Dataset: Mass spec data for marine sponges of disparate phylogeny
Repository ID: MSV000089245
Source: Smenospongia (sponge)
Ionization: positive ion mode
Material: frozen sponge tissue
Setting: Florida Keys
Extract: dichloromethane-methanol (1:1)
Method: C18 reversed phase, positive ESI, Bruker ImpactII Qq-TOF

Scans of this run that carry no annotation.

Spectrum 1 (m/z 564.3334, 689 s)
(564.3347,999);
(373.1539,551);
(372.1464,157);
(374.1572,134);
(405.1441,74);
(191.1797,70);
(343.7079,36);
(358.0073,22);
(341.0942,19);
(375.1626,16);
(184.0736,16);
(135.1172,15);
(344.2101,15);
(406.1482,14);
(248.1035,13);
(190.1222,13);
(95.0868,12)

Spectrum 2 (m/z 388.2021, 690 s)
(388.2021,999);
(386.2167,123);
(184.0741,92);
(191.1801,70);
(95.0863,68);
(109.1017,56);
(188.0526,55)

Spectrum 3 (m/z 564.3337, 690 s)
(564.3346,999);
(373.1541,634);
(372.1465,191);
(374.1577,155);
(405.1445,69);
(191.1798,53);
(343.7084,24);
(375.1614,22);
(406.1479,16);
(248.1046,15);
(184.0731,15);
(358.0087,12);
(344.2087,11);
(135.1172,11);
(252.1245,11);
(95.0858,9);
(251.1172,8);
(341.0960,8)

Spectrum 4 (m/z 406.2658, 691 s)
(184.0735,999);
(406.2660,877);
(124.9998,112);
(86.0975,74);
(185.0780,55);
(191.1796,48);
(137.0601,47);
(121.1009,46);
(149.0604,46);
(91.0551,45);
(70.0659,39);
(196.1689,38);
(131.0844,37);
(175.0751,37)

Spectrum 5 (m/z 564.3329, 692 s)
(564.3339,999);
(373.1536,615);
(372.1464,170);
(374.1573,148);
(405.1440,64);
(191.1796,39);
(375.1599,22);
(343.7076,20);
(406.1470,16);
(184.0737,13);
(248.1037,12);
(251.1162,9);
(252.1253,9);
(358.0096,8);
(344.2095,8);
(135.1166,6)

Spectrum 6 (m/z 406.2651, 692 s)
(184.0736,999);
(406.2660,814);
(125.0004,113);
(86.0971,103);
(185.0762,52);
(91.0550,49);
(149.0601,49);
(70.0658,35);
(123.0451,35);
(175.0758,35);
(137.0609,34);
(121.1009,33);
(191.1798,32);
(109.1024,30)

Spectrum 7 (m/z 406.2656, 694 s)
(184.0737,999);
(406.2660,815);
(125.0000,144);
(86.0971,103);
(185.0772,63);
(149.0609,50);
(191.1802,48);
(215.0693,45);
(137.0599,41);
(95.0858,39);
(175.0751,37);
(119.0855,35);
(109.1017,35);
(91.0546,33)

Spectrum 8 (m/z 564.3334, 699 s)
(184.0736,999);
(564.3346,865);
(373.1539,467);
(562.3879,305);
(372.1464,124);
(374.1578,118);
(185.0770,59);
(125.0000,58);
(86.0970,48);
(405.1442,47);
(104.1073,13);
(375.1602,13);
(191.1803,13);
(406.1492,12)

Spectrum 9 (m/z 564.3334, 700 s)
(184.0737,999);
(564.3354,911);
(373.1542,600);
(562.3886,272);
(372.1466,170);
(374.1583,148);
(125.0002,63);
(86.0970,63);
(185.0770,60);
(405.1451,57);
(375.1613,19);
(104.1073,18);
(406.1483,16);
(191.1806,15);
(186.0780,10)

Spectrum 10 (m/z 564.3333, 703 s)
(564.3346,999);
(184.0736,735);
(373.1537,541);
(562.3881,203);
(372.1466,143);
(374.1576,134);
(405.1440,68);
(185.0771,42);
(86.0970,41);
(124.9999,39);
(191.1799,16);
(375.1620,16);
(406.1475,15);
(104.1075,10);
(252.1240,9);
(343.7083,8)

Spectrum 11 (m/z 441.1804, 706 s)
(441.1808,999);
(95.0865,35);
(121.0650,35);
(191.1808,28);
(121.1008,26);
(184.0740,24)

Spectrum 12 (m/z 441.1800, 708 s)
(441.1815,999);
(191.1808,116);
(121.0651,72);
(95.0858,68);
(109.1008,57);
(107.0859,57);
(184.0742,52);
(135.1169,51)

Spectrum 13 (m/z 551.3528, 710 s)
(184.0737,999);
(551.3533,148);
(125.0004,64);
(185.0769,58);
(86.0968,53);
(533.3415,51);
(191.1799,35);
(343.7078,28);
(104.1070,19);
(419.1974,18)

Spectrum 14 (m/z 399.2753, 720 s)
(184.0732,999);
(399.2760,540);
(211.0298,361);
(191.1796,137);
(125.0000,110);
(193.0194,110);
(86.0971,85);
(192.0119,78);
(210.0222,68);
(194.0268,56);
(185.0767,50);
(212.0359,34);
(397.2353,34);
(85.0291,32);
(109.1014,30);
(95.0857,29);
(121.1016,26);
(149.0597,24);
(107.0868,22);
(93.0699,21);
(397.3118,21);
(135.1177,20);
(133.1021,16);
(104.1073,16);
(149.1328,16);
(105.0699,15)

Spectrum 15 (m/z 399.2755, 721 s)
(184.0736,999);
(399.2761,499);
(211.0302,260);
(125.0001,118);
(86.0970,106);
(191.1800,98);
(193.0198,57);
(185.0775,54);
(210.0223,46);
(194.0273,43);
(149.0597,39);
(192.0118,39);
(95.0861,26);
(109.1018,25);
(397.2348,23);
(85.0289,23);
(121.1015,23);
(107.0860,22);
(212.0354,21);
(140.0529,20);
(85.1012,19);
(135.1174,18);
(137.0598,16);
(71.0857,15);
(397.3097,15);
(175.0762,15);
(93.0710,14);
(104.1071,13);
(131.0859,13);
(145.1014,13);
(166.0631,12);
(91.0547,12);
(157.1012,12);
(123.0449,11);
(151.0764,10);
(163.0752,10)

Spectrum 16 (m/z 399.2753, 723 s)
(184.0735,999);
(399.2760,627);
(211.0301,211);
(125.0001,100);
(191.1800,85);
(86.0969,77);
(185.0767,60);
(193.0197,59);
(140.0528,52);
(210.0220,41);
(192.0115,38);
(194.0268,36);
(149.0600,30);
(95.0861,23);
(397.2356,23);
(109.1013,19);
(135.1170,18);
(121.1011,17);
(137.0607,17);
(212.0353,16);
(175.0760,16);
(369.2439,15);
(85.1017,12);
(131.0861,12);
(107.0856,12);
(71.0861,12);
(157.1019,12);
(104.1079,11);
(123.1172,11);
(93.0700,11);
(390.7630,11);
(81.0702,10);
(91.0544,10);
(151.0754,10)

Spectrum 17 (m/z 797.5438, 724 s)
(184.0734,999);
(797.5449,339);
(614.4791,131);
(615.4821,57);
(402.2102,45);
(185.0767,45);
(86.0970,43);
(427.2099,36);
(383.2199,33);
(124.9994,23);
(403.2132,17);
(738.4712,17);
(372.2162,15);
(441.1797,15);
(616.4923,15)

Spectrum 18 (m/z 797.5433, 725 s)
(184.0736,999);
(797.5455,350);
(614.4794,145);
(615.4852,56);
(185.0770,54);
(86.0969,42);
(402.2124,35);
(383.2207,27);
(125.0005,19);
(191.1797,17);
(427.2121,17)

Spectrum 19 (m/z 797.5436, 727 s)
(184.0735,999);
(797.5461,354);
(614.4799,130);
(615.4813,54);
(185.0776,46);
(86.0968,37);
(402.2107,31);
(383.2197,30);
(427.2099,29);
(124.9997,26);
(191.1791,25);
(738.4719,23)

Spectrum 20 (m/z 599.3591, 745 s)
(285.1351,999);
(407.1181,912);
(599.3600,879);
(440.2917,866);
(255.1245,328);
(160.0756,269);
(408.1216,230);
(441.2947,225);
(286.1381,181);
(270.1115,154);
(212.0825,138);
(201.1024,135);
(134.0966,126);
(191.1802,122);
(334.1576,117);
(126.0660,102);
(287.0599,95);
(254.1161,79);
(184.0737,58);
(409.1203,56);
(121.0646,56);
(253.1083,55);
(256.1270,43);
(442.2979,41);
(335.1600,31)

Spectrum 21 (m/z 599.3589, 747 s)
(285.1349,999);
(440.2914,838);
(599.3594,807);
(407.1180,753);
(255.1240,350);
(441.2946,241);
(160.0758,230);
(286.1385,178);
(408.1209,172);
(270.1116,162);
(201.1024,153);
(212.0818,108);
(191.1796,91);
(126.0667,88);
(287.0602,78);
(254.1163,55);
(134.0964,53);
(253.1080,51);
(334.1571,49);
(256.1270,47);
(409.1204,44);
(121.0646,44);
(184.0742,43);
(442.2970,34);
(161.0794,32);
(249.1102,28);
(128.0800,27);
(271.1169,27);
(248.1033,23)

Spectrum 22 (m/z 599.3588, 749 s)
(285.1352,999);
(440.2916,847);
(599.3604,808);
(407.1182,487);
(255.1243,331);
(160.0756,291);
(441.2954,243);
(286.1387,162);
(201.1023,161);
(270.1117,158);
(212.0819,122);
(126.0662,107);
(191.1794,92);
(408.1222,86);
(254.1160,58);
(253.1084,54);
(256.1269,50);
(334.1569,41);
(184.0742,40);
(287.0620,40);
(271.1158,37);
(442.2978,36);
(134.0975,33);
(249.1105,33);
(248.1032,29);
(161.0799,28)

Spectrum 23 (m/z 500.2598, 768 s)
(500.2599,999);
(183.1015,131);
(306.1880,120);
(83.0495,116);
(191.1798,93);
(497.3602,88);
(482.2521,75);
(498.3667,73);
(95.0852,70);
(464.2390,67);
(334.1843,64);
(119.0853,62);
(101.0601,59);
(173.1332,58);
(304.2105,57);
(135.1165,56);
(418.2326,55);
(483.2566,52);
(105.0702,49);
(184.0726,48);
(144.0808,46);
(352.1949,45)

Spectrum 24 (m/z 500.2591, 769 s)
(500.2603,999);
(306.1884,151);
(191.1792,134);
(497.3598,120);
(83.0497,92);
(183.1013,88);
(482.2501,87);
(498.3652,76);
(173.1324,72);
(334.1852,66);
(119.0851,65);
(144.0805,65);
(464.2382,62);
(332.2026,60);
(418.2339,58);
(107.0861,57);
(324.2000,56);
(93.0700,56);
(343.7077,55);
(121.1006,54);
(352.1954,54);
(109.1006,53);
(95.0859,52)

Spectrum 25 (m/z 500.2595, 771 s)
(500.2597,999);
(191.1792,133);
(306.1892,102);
(497.3569,94);
(343.7060,85);
(482.2477,81);
(352.1948,61);
(334.1845,60);
(498.3663,54);
(173.1323,54);
(95.0856,53);
(304.2076,52);
(278.1948,48);
(464.2373,47);
(332.2057,45);
(484.2457,45);
(436.2445,45);
(324.2004,45);
(135.1168,43);
(184.0734,42)

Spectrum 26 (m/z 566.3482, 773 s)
(566.3499,999);
(184.0734,537);
(564.4048,377);
(375.1687,374);
(374.1612,255);
(104.1072,176);
(376.1711,109);
(191.1792,83);
(258.1118,65);
(125.0000,42)

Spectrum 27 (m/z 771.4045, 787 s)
(397.1979,999);
(396.1759,735);
(205.0107,648);
(398.1751,261);
(398.1998,258);
(375.2170,201);
(376.2207,169);
(415.2091,152);
(771.4081,151);
(184.0730,111);
(207.0098,90);
(206.0156,81);
(400.4142,79);
(350.1704,78);
(378.1661,71);
(191.1793,68);
(399.1748,56);
(397.3060,45);
(360.1998,43);
(399.2054,43);
(377.2222,40);
(205.1335,37);
(223.0215,37);
(416.2138,37);
(399.2870,32);
(380.1633,31);
(183.0285,28);
(395.2561,27)

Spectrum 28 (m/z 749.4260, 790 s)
(375.2166,999);
(184.0734,452);
(376.2206,241);
(183.0284,113);
(191.1796,90);
(397.1990,74);
(205.0098,70);
(251.0914,59);
(373.2704,55)

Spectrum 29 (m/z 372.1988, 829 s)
(372.1984,999);
(181.0185,667);
(180.0108,165);
(182.0244,114);
(191.1790,42);
(370.0753,31);
(183.0153,25);
(181.0473,16);
(144.0805,16);
(107.0852,12);
(109.1010,11);
(95.0856,11);
(370.2388,11);
(135.1162,11);
(121.1013,10);
(199.0415,9);
(185.0271,9);
(152.0146,8)

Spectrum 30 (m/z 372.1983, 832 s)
(372.1984,999);
(181.0183,657);
(180.0106,195);
(182.0241,128);
(183.0153,29);
(191.1785,11);
(181.1201,7)

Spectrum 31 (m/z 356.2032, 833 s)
(356.2034,999);
(165.0236,845);
(166.0309,303);
(123.0434,74);
(95.0850,49);
(191.1791,47);
(315.2298,39);
(165.0527,34);
(109.1006,30);
(164.0158,29);
(167.0205,28);
(107.0850,26)

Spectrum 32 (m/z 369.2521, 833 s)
(181.0184,999);
(180.0106,284);
(182.0254,134);
(177.0651,74);
(369.2523,40);
(367.0865,14);
(162.0414,13)

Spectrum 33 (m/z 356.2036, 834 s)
(165.0237,999);
(356.2035,919);
(166.0304,377);
(123.0434,203);
(315.2311,56);
(165.0541,56);
(191.1784,47);
(109.1009,44);
(95.0853,44);
(164.0162,42);
(121.1005,34);
(135.1163,29);
(167.0218,28);
(105.0692,26);
(107.0855,25)

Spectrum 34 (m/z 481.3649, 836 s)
(481.3642,999);
(479.3484,161);
(123.0437,106);
(191.1788,64);
(184.0731,62);
(369.2423,56);
(287.0910,47);
(479.2804,44)

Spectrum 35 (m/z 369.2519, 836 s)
(181.0184,999);
(180.0108,272);
(182.0254,137);
(177.0652,65);
(369.2520,34);
(162.0423,11)

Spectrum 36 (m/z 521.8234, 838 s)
(343.7058,999);
(344.2077,461);
(191.1785,235);
(344.7092,137);
(329.1006,133);
(165.0535,84);
(369.2422,68);
(123.0434,62);
(327.2311,49);
(177.0539,49);
(519.2872,44);
(287.0902,39);
(95.0853,36);
(192.1829,36);
(434.1494,31);
(149.1318,29);
(135.0434,27);
(335.1925,27);
(109.1012,26);
(345.2120,26);
(135.1154,25);
(330.1040,24);
(370.2453,22)

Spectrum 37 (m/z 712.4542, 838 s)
(357.2415,999);
(712.4536,765);
(353.2654,641);
(379.2240,426);
(165.0540,270);
(614.4770,259);
(315.2315,243);
(123.0435,234);
(358.2450,223);
(354.2706,187);
(191.1784,146);
(380.2269,132);
(184.0727,112);
(615.4813,105);
(356.2047,78);
(372.2155,72);
(316.1902,68);
(179.0702,63);
(137.0592,57);
(193.0852,56);
(346.2017,53);
(316.2346,53);
(179.1784,45);
(710.4379,43);
(85.1013,43);
(115.0859,42);
(149.0584,42);
(123.1165,36);
(71.0851,35);
(109.1006,33);
(95.0850,32);
(166.0848,30);
(166.0571,29);
(334.2018,28);
(151.0749,28);
(355.2693,28)

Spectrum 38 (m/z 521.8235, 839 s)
(343.7062,999);
(344.2073,466);
(191.1789,285);
(344.7097,139);
(192.1823,53);
(329.1001,50);
(165.0534,43);
(369.2422,40);
(95.0855,38);
(519.2898,38);
(184.0721,33);
(434.1502,30);
(327.2307,29);
(109.1011,26);
(135.1162,26);
(335.1940,25);
(149.1326,25);
(121.1002,25);
(123.0431,25)

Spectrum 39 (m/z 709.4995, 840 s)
(353.2654,999);
(379.2237,608);
(184.0727,443);
(354.2693,199);
(380.2274,169);
(614.4774,151);
(357.2415,75);
(372.2162,49);
(316.1896,41);
(115.0861,38);
(313.2734,33);
(674.8595,33);
(191.1789,32);
(165.0539,29);
(675.3622,28);
(355.2719,27);
(185.0760,27);
(315.2308,24);
(615.4781,23);
(123.0440,23);
(381.2308,23);
(314.1747,21);
(350.7130,21);
(85.1008,21);
(356.2191,21);
(137.0585,21);
(346.2004,20);
(334.2006,20);
(178.0856,19);
(162.0537,19);
(706.4987,18);
(683.8660,18);
(612.4628,18);
(71.0855,17);
(350.2560,17);
(332.1870,17)

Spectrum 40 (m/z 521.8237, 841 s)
(343.7062,999);
(344.2076,457);
(191.1790,248);
(344.7107,108);
(192.1823,40);
(342.2692,35);
(135.1160,34);
(184.0728,34);
(95.0854,33);
(329.1012,32);
(519.2858,30);
(335.1909,30);
(496.2325,28)
